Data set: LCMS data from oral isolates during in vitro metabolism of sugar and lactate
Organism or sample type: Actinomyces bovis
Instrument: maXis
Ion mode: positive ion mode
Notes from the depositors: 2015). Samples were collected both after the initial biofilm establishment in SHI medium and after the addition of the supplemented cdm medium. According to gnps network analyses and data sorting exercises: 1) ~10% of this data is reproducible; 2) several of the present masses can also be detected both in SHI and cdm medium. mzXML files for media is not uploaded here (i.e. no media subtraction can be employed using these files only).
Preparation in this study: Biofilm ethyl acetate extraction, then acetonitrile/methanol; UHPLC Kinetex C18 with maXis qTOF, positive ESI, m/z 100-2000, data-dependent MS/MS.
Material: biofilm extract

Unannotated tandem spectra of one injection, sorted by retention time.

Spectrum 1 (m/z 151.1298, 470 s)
{"ms2": [[120.080, 13], [134.096, 34], [135.104, 100], [136.106, 14], [151.131, 28]]}

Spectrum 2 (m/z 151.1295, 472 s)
{"ms2": [[120.080, 10], [134.096, 31], [135.104, 100], [136.107, 17], [148.110, 5], [151.130, 14]]}

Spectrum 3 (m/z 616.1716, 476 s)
{"ms2": [[317.321, 4], [342.217, 3], [403.799, 4], [436.664, 3], [443.390, 4], [475.030, 4], [498.152, 13], [499.149, 3], [540.008, 3], [543.142, 6], [555.165, 5], [557.162, 70], [558.167, 29], [559.158, 5], [562.945, 3], [582.246, 5], [614.169, 10], [616.175, 100]]}

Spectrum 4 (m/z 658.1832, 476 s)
{"ms2": [[263.116, 8], [460.311, 11], [467.095, 8], [503.518, 8], [556.171, 8], [557.162, 31], [558.157, 14], [571.424, 7], [596.217, 8], [614.178, 18], [616.175, 100], [617.179, 66], [618.186, 21], [619.189, 10], [634.213, 8], [635.978, 9], [646.182, 7], [655.988, 8]]}

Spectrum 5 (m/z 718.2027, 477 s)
{"ms2": [[423.392, 7], [451.942, 7], [513.125, 8], [529.141, 8], [544.587, 9], [554.150, 11], [556.161, 13], [568.156, 7], [572.151, 41], [573.154, 21], [575.542, 7], [586.171, 13], [587.166, 12], [614.159, 100], [614.274, 8], [615.168, 31], [616.165, 9], [678.173, 10]]}

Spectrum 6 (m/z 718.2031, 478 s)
{"ms2": [[135.003, 13], [158.963, 12], [205.197, 11], [385.953, 12], [394.243, 12], [554.140, 12], [572.150, 34], [573.153, 18], [586.145, 15], [586.196, 18], [587.171, 11], [587.739, 11], [612.159, 28], [614.160, 100], [615.167, 26], [616.178, 15], [632.162, 12], [633.178, 15]]}

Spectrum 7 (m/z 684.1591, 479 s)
{"ms2": [[438.217, 7], [497.130, 6], [499.148, 7], [521.139, 33], [522.140, 18], [523.143, 7], [539.141, 9], [564.949, 6], [612.181, 9], [616.193, 7], [638.158, 16], [644.018, 11], [654.170, 15], [656.171, 100], [657.169, 44], [658.171, 14], [662.141, 7], [684.161, 12]]}

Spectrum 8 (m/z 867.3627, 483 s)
{"ms2": [[442.179, 5], [453.166, 100], [454.168, 21], [455.165, 18], [456.179, 6], [564.850, 5], [622.005, 4], [715.039, 4]]}

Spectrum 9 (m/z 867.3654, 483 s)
{"ms2": [[151.127, 7], [218.918, 9], [243.053, 8], [361.891, 6], [437.180, 6], [453.165, 100], [454.168, 27], [455.174, 14], [456.168, 6], [545.670, 7], [616.165, 8], [618.137, 6], [663.047, 10], [714.837, 6], [729.271, 6], [757.754, 7], [770.855, 10], [849.104, 6]]}

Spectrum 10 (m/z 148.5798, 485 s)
{"ms2": [[106.004, 5], [120.079, 9], [124.013, 5], [134.096, 31], [135.103, 100], [136.105, 5]]}

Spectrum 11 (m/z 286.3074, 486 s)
{"ms2": [[133.935, 10], [137.142, 12], [146.064, 8], [149.074, 10], [155.134, 10], [163.957, 11], [188.180, 9], [196.069, 12], [212.244, 9], [225.059, 10], [227.174, 10], [234.074, 11], [239.147, 9], [243.140, 9], [245.146, 10], [262.964, 9], [267.082, 9], [286.310, 100]]}

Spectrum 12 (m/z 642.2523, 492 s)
{"ms2": [[159.081, 60], [174.057, 99], [182.042, 66], [239.997, 69], [297.126, 62], [309.123, 80], [315.908, 69], [462.210, 66], [493.901, 73], [518.894, 69], [544.806, 58], [546.391, 65], [558.878, 60], [561.299, 63], [569.956, 77], [580.831, 64], [584.968, 100], [613.264, 65]]}

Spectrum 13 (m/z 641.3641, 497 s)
{"ms2": [[106.006, 40], [155.099, 46], [326.951, 45], [341.103, 41], [344.231, 43], [344.966, 50], [353.075, 63], [372.128, 59], [378.947, 41], [465.337, 50], [487.868, 42], [500.121, 49], [507.348, 50], [537.430, 52], [561.218, 50], [616.155, 48], [630.999, 44], [641.369, 100]]}

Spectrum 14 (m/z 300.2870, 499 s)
{"ms2": [[100.073, 6], [131.103, 6], [137.132, 5], [147.086, 8], [163.064, 7], [163.110, 6], [184.942, 6], [190.989, 6], [222.950, 5], [224.152, 5], [238.129, 7], [240.267, 8], [243.174, 7], [257.245, 9], [270.037, 6], [282.279, 100], [283.278, 16], [300.288, 53]]}

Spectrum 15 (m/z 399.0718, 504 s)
{"ms2": [[105.034, 16], [149.058, 57], [160.992, 23], [179.003, 30], [183.980, 13], [197.013, 32], [207.100, 15], [215.020, 13], [240.982, 12], [246.912, 12], [272.771, 13], [296.139, 14], [323.094, 12], [348.141, 19], [365.676, 12], [374.262, 13], [392.482, 13], [399.076, 100]]}

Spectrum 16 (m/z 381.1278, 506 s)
{"ms2": [[172.072, 13], [181.880, 13], [184.942, 11], [228.938, 11], [235.147, 12], [256.004, 12], [283.941, 12], [295.196, 12], [301.084, 11], [321.015, 13], [324.053, 12], [338.908, 14], [341.208, 16], [344.072, 14], [354.850, 11], [360.091, 11], [365.295, 12], [381.131, 100]]}

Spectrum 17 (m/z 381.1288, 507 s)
{"ms2": [[149.057, 12], [199.135, 18], [214.045, 12], [257.902, 16], [260.925, 13], [312.919, 14], [322.093, 13], [322.146, 11], [328.963, 11], [339.205, 14], [340.016, 11], [341.886, 11], [341.967, 11], [351.014, 12], [367.090, 12], [373.992, 13], [379.144, 13], [381.129, 100]]}

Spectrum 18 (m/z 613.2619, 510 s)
{"ms2": [[141.057, 7], [186.940, 7], [242.919, 6], [357.362, 8], [393.137, 8], [410.199, 7], [455.367, 9], [496.172, 7], [498.153, 22], [538.959, 7], [542.939, 7], [551.894, 6], [555.160, 18], [556.173, 7], [557.159, 100], [558.164, 24], [595.474, 7], [598.148, 8]]}

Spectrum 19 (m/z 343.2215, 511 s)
{"ms2": [[136.922, 18], [155.089, 11], [216.920, 11], [238.873, 11], [244.983, 14], [260.931, 10], [266.906, 13], [279.095, 10], [280.057, 12], [284.182, 14], [289.227, 12], [310.000, 15], [315.003, 10], [315.123, 11], [324.798, 10], [337.945, 10], [341.208, 47], [343.226, 100]]}

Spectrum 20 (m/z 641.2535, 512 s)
{"ms2": [[101.059, 47], [154.001, 63], [249.103, 56], [312.757, 49], [319.145, 50], [320.986, 49], [323.201, 49], [343.127, 100], [345.180, 49], [356.195, 61], [381.143, 67], [414.179, 56], [441.782, 61], [463.952, 64], [520.486, 61], [555.359, 47], [622.072, 50], [639.657, 55]]}

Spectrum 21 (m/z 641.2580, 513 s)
{"ms2": [[135.002, 63], [228.944, 86], [283.116, 63], [325.958, 81], [348.758, 69], [349.114, 67], [359.129, 83], [384.468, 86], [476.184, 70], [502.960, 69], [532.362, 67], [568.516, 100], [585.781, 73], [588.853, 69], [620.534, 69], [622.052, 75], [627.076, 63], [635.888, 69]]}

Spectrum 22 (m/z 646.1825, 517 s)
{"ms2": [[101.953, 6], [239.116, 5], [329.167, 6], [340.923, 5], [402.169, 5], [448.222, 8], [454.212, 5], [517.249, 5], [521.212, 6], [559.875, 5], [580.221, 5], [581.253, 13], [582.247, 5], [603.166, 6], [613.265, 8], [631.148, 8], [644.011, 100], [646.183, 6]]}

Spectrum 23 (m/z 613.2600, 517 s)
{"ms2": [[207.117, 11], [273.186, 10], [289.328, 10], [304.933, 12], [339.201, 12], [380.055, 10], [462.512, 11], [488.158, 11], [498.155, 17], [503.405, 12], [513.327, 10], [527.145, 10], [543.148, 14], [555.178, 15], [556.165, 14], [557.161, 100], [558.168, 39], [593.838, 11]]}

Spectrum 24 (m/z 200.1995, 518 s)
{"ms2": [[101.953, 12], [102.088, 12], [113.965, 11], [115.960, 14], [117.935, 16], [128.954, 14], [137.963, 10], [140.958, 12], [142.980, 13], [146.895, 13], [147.074, 15], [156.080, 17], [158.960, 13], [164.985, 12], [174.972, 15], [186.075, 11], [192.008, 14], [200.200, 100]]}

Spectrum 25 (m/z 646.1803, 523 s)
{"ms2": [[175.119, 6], [236.918, 6], [281.004, 6], [306.976, 6], [338.099, 6], [389.959, 6], [477.867, 6], [498.960, 6], [543.849, 7], [544.884, 6], [545.152, 6], [562.832, 8], [565.115, 6], [565.398, 8], [603.167, 11], [605.158, 5], [631.160, 9], [644.011, 100]]}

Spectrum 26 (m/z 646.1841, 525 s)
{"ms2": [[107.953, 5], [135.003, 5], [220.933, 6], [228.893, 4], [238.990, 5], [322.143, 6], [341.386, 7], [403.823, 6], [510.950, 5], [527.429, 5], [565.432, 6], [584.789, 5], [603.169, 7], [605.160, 6], [618.157, 5], [627.086, 6], [644.010, 100], [646.193, 6]]}

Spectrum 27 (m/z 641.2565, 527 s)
{"ms2": [[144.072, 47], [220.100, 49], [345.175, 98], [346.980, 48], [349.248, 53], [381.150, 46], [386.181, 47], [404.159, 47], [412.152, 50], [422.864, 55], [430.170, 100], [431.181, 82], [431.973, 47], [449.272, 49], [477.005, 47], [521.185, 54], [581.968, 48], [641.257, 96]]}

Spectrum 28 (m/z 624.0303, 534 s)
{"ms2": [[331.953, 4], [393.968, 5], [455.985, 8], [475.999, 8], [477.990, 9], [540.007, 11], [622.027, 100], [624.036, 4]]}

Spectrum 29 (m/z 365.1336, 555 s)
{"ms2": [[115.038, 9], [117.069, 9], [192.944, 9], [218.897, 8], [245.937, 10], [301.920, 10], [302.879, 8], [309.954, 10], [314.900, 8], [315.017, 10], [322.961, 12], [323.165, 8], [326.897, 12], [327.197, 9], [329.258, 9], [361.255, 10], [363.240, 9], [365.135, 100]]}

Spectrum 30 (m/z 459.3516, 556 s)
{"ms2": [[131.051, 18], [199.040, 11], [252.966, 8], [267.918, 12], [270.040, 9], [278.886, 8], [353.917, 11], [359.948, 8], [375.171, 9], [392.868, 8], [412.072, 10], [415.415, 15], [419.107, 10], [420.163, 8], [421.146, 9], [435.027, 10], [439.250, 10], [459.353, 100]]}

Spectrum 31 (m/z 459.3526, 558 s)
{"ms2": [[133.965, 10], [141.087, 9], [145.061, 9], [188.918, 9], [211.036, 10], [247.914, 9], [280.214, 10], [335.029, 9], [346.961, 15], [395.908, 9], [397.184, 9], [416.239, 9], [427.913, 11], [430.923, 12], [437.176, 10], [443.126, 13], [452.996, 10], [459.354, 100]]}

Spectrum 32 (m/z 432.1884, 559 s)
{"ms2": [[200.103, 25], [241.934, 18], [314.170, 21], [339.942, 18], [344.145, 26], [346.124, 15], [347.176, 26], [357.148, 24], [358.149, 20], [366.152, 18], [375.167, 20], [378.172, 17], [385.272, 17], [404.197, 16], [414.186, 31], [421.898, 18], [424.039, 19], [432.192, 100]]}

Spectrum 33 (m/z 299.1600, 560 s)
{"ms2": [[158.930, 11], [194.989, 9], [224.116, 9], [232.894, 10], [232.926, 10], [233.073, 9], [238.962, 9], [255.174, 10], [257.146, 10], [257.250, 23], [258.155, 11], [258.278, 48], [259.282, 17], [267.994, 11], [276.949, 9], [285.119, 12], [295.201, 15], [299.161, 100]]}

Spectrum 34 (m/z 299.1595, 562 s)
{"ms2": [[129.067, 7], [147.115, 6], [149.130, 5], [167.956, 5], [186.994, 7], [205.063, 5], [214.929, 6], [232.928, 6], [238.962, 5], [239.113, 5], [243.025, 6], [257.245, 10], [258.276, 46], [259.281, 12], [261.086, 5], [281.194, 5], [283.314, 6], [299.161, 100]]}

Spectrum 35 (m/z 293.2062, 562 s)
{"ms2": [[133.109, 12], [137.025, 10], [161.128, 9], [164.036, 12], [170.964, 11], [204.934, 9], [206.928, 11], [221.114, 11], [226.066, 12], [248.978, 10], [251.146, 9], [257.217, 11], [265.011, 12], [266.016, 10], [278.152, 11], [291.132, 13], [291.193, 12], [293.205, 100]]}

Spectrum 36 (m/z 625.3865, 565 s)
{"ms2": [[285.948, 7], [329.955, 13], [331.953, 7], [347.978, 6], [354.932, 6], [395.963, 6], [413.971, 6], [415.985, 8], [416.964, 7], [436.016, 5], [455.986, 14], [477.986, 11], [478.993, 7], [540.005, 18], [541.000, 7], [622.029, 100], [623.033, 48], [625.392, 24]]}

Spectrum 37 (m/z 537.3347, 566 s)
{"ms2": [[195.025, 9], [200.094, 11], [224.164, 9], [259.138, 10], [274.919, 9], [303.140, 14], [315.006, 9], [325.211, 8], [353.221, 8], [402.149, 10], [443.356, 8], [462.465, 13], [480.018, 10], [482.000, 11], [503.321, 9], [510.536, 9], [514.252, 11], [537.333, 100]]}

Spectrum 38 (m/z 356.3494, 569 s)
{"ms2": [[106.092, 14], [163.145, 16], [216.920, 12], [217.944, 14], [221.922, 11], [238.913, 12], [243.941, 12], [255.931, 11], [257.941, 11], [277.880, 12], [287.193, 13], [288.878, 12], [309.184, 11], [313.205, 11], [315.077, 11], [332.295, 11], [338.334, 42], [356.349, 100]]}

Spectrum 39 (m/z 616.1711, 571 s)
{"ms2": [[134.999, 17], [198.972, 13], [240.972, 14], [292.959, 13], [306.935, 15], [352.324, 14], [359.393, 16], [365.131, 16], [440.895, 18], [489.901, 17], [496.026, 13], [498.153, 22], [499.151, 13], [500.290, 16], [555.134, 13], [557.166, 100], [558.162, 28], [616.174, 86]]}

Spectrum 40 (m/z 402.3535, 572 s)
{"ms2": [[97.013, 13], [162.006, 11], [216.027, 12], [283.259, 100], [283.944, 18], [284.267, 36], [285.119, 13], [297.850, 13], [329.215, 12], [342.936, 15], [354.677, 12], [357.908, 13], [364.934, 16], [365.417, 12], [378.006, 24], [380.273, 19], [391.017, 13], [402.357, 52]]}

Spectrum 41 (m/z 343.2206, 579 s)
{"ms2": [[105.033, 86], [163.075, 100], [164.078, 9], [249.946, 4], [325.219, 4], [328.046, 4], [341.208, 12]]}

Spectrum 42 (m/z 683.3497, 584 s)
{"ms2": [[243.100, 6], [341.208, 100], [341.260, 6], [342.211, 20], [343.142, 7], [343.249, 6], [345.243, 7], [365.135, 82], [366.134, 20], [439.376, 6], [477.067, 6], [499.156, 9], [513.973, 6], [541.156, 8], [594.581, 6], [599.926, 7], [644.030, 6], [657.165, 6]]}

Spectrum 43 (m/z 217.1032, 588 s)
{"ms2": [[132.003, 8], [134.939, 9], [141.149, 6], [158.078, 14], [158.103, 10], [174.991, 20], [215.127, 9], [217.103, 100]]}

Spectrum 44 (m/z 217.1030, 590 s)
{"ms2": [[121.069, 11], [133.930, 13], [158.963, 13], [174.993, 8], [203.958, 11], [215.255, 9], [217.104, 100]]}

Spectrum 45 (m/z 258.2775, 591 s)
{"ms2": [[103.073, 3], [113.060, 4], [131.001, 4], [149.135, 4], [155.941, 3], [164.960, 6], [167.179, 4], [174.982, 4], [177.911, 5], [195.916, 5], [196.092, 7], [198.956, 3], [201.044, 4], [221.970, 5], [228.863, 4], [256.262, 5], [256.295, 5], [258.278, 100]]}

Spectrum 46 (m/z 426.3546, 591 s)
{"ms2": [[167.001, 9], [212.076, 11], [234.111, 7], [240.031, 8], [248.877, 10], [253.923, 9], [254.983, 8], [265.267, 10], [272.180, 8], [302.938, 9], [307.919, 9], [331.896, 9], [337.196, 9], [382.061, 11], [385.777, 10], [398.474, 9], [424.269, 9], [426.355, 100]]}

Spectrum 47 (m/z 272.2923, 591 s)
{"ms2": [[144.934, 12], [146.987, 11], [156.959, 13], [158.925, 10], [163.079, 19], [170.925, 15], [182.956, 11], [188.918, 13], [189.088, 16], [219.988, 13], [231.103, 10], [233.937, 10], [241.130, 11], [246.984, 12], [248.931, 11], [251.133, 13], [270.309, 12], [272.292, 100]]}

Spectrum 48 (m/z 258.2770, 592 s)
{"ms2": [[89.065, 4], [99.985, 6], [124.996, 5], [136.925, 4], [147.913, 6], [164.013, 4], [167.055, 5], [169.047, 5], [173.128, 5], [194.901, 5], [197.913, 5], [216.926, 4], [217.149, 6], [220.904, 5], [232.992, 4], [240.929, 4], [256.302, 10], [258.279, 100]]}

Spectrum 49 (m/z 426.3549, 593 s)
{"ms2": [[99.044, 9], [171.058, 8], [179.060, 7], [197.874, 9], [257.966, 9], [258.913, 10], [265.251, 9], [274.892, 8], [278.969, 7], [283.100, 7], [295.181, 8], [320.199, 8], [327.898, 8], [329.822, 7], [367.280, 8], [394.934, 8], [402.712, 10], [426.356, 100]]}

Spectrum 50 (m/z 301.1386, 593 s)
{"ms2": [[123.120, 10], [132.087, 10], [161.098, 11], [186.138, 11], [190.022, 11], [227.174, 11], [231.951, 11], [232.949, 11], [235.981, 10], [237.930, 13], [241.161, 10], [243.152, 12], [246.981, 12], [258.274, 19], [277.927, 12], [285.217, 21], [299.160, 16], [301.141, 100]]}

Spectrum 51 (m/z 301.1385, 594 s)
{"ms2": [[133.100, 8], [137.062, 12], [146.105, 10], [153.029, 9], [156.971, 11], [158.925, 12], [166.978, 13], [175.077, 12], [177.092, 12], [179.100, 9], [185.137, 20], [226.248, 10], [240.176, 10], [255.209, 11], [277.144, 9], [290.854, 11], [299.195, 10], [301.141, 100]]}

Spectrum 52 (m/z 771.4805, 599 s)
{"ms2": [[158.967, 7], [184.069, 9], [245.981, 9], [287.139, 9], [315.183, 10], [321.011, 7], [324.971, 8], [375.206, 7], [413.277, 8], [485.861, 10], [530.839, 8], [630.125, 7], [714.209, 7], [716.908, 8], [767.420, 8], [768.381, 7], [768.933, 8], [771.485, 100]]}

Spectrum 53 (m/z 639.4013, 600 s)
{"ms2": [[219.964, 8], [257.136, 7], [288.040, 6], [325.212, 8], [328.965, 7], [344.855, 6], [364.280, 7], [416.264, 6], [447.329, 8], [468.895, 6], [488.352, 7], [496.864, 6], [498.169, 6], [513.260, 8], [534.827, 8], [551.314, 6], [604.277, 6], [639.406, 100]]}

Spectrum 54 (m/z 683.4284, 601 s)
{"ms2": [[149.130, 7], [262.103, 7], [285.237, 7], [300.918, 7], [328.240, 6], [344.231, 7], [377.870, 6], [382.909, 7], [400.041, 6], [418.402, 8], [442.326, 7], [598.864, 6], [608.919, 6], [644.016, 7], [645.393, 6], [656.158, 7], [665.365, 6], [683.434, 100]]}

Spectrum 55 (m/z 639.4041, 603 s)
{"ms2": [[184.104, 5], [218.965, 7], [259.115, 7], [271.170, 7], [327.225, 10], [328.234, 6], [335.122, 6], [338.114, 6], [338.744, 6], [379.210, 7], [424.211, 8], [462.543, 7], [513.271, 6], [549.209, 6], [553.299, 6], [567.345, 5], [636.455, 6], [639.406, 100]]}

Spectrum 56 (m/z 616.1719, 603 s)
{"ms2": [[311.259, 12], [317.250, 11], [327.229, 25], [328.228, 13], [341.184, 12], [343.194, 10], [345.236, 13], [462.881, 13], [474.167, 12], [512.174, 10], [513.833, 15], [545.870, 11], [555.174, 10], [557.161, 32], [558.169, 29], [614.186, 21], [614.358, 10], [616.176, 100]]}

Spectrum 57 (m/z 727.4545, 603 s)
{"ms2": [[148.999, 18], [180.183, 10], [189.090, 11], [289.007, 10], [327.217, 10], [339.286, 11], [358.372, 12], [413.163, 11], [419.182, 21], [482.782, 14], [485.440, 10], [490.875, 11], [589.530, 10], [602.000, 11], [639.789, 12], [642.369, 11], [666.475, 11], [727.455, 100]]}

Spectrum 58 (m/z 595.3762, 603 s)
{"ms2": [[202.078, 9], [227.126, 10], [227.913, 9], [234.931, 10], [291.241, 9], [327.228, 16], [383.185, 9], [396.863, 8], [407.202, 11], [457.348, 9], [457.782, 8], [492.835, 8], [509.271, 24], [544.787, 11], [551.754, 9], [557.895, 11], [562.700, 11], [595.379, 100]]}

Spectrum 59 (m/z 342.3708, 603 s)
{"ms2": [[106.036, 10], [131.037, 11], [140.922, 11], [155.938, 10], [163.074, 17], [174.184, 12], [185.940, 8], [188.915, 7], [194.931, 7], [230.254, 14], [231.248, 7], [257.762, 9], [298.345, 9], [301.177, 8], [329.142, 11], [333.726, 13], [340.196, 10], [342.372, 100]]}

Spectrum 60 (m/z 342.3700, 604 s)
{"ms2": [[105.034, 9], [160.916, 7], [174.185, 5], [190.947, 6], [199.177, 11], [202.211, 9], [230.254, 11], [233.201, 11], [250.928, 8], [254.907, 15], [266.890, 7], [304.141, 9], [318.094, 12], [328.064, 11], [331.214, 8], [340.185, 10], [340.247, 11], [342.371, 100]]}
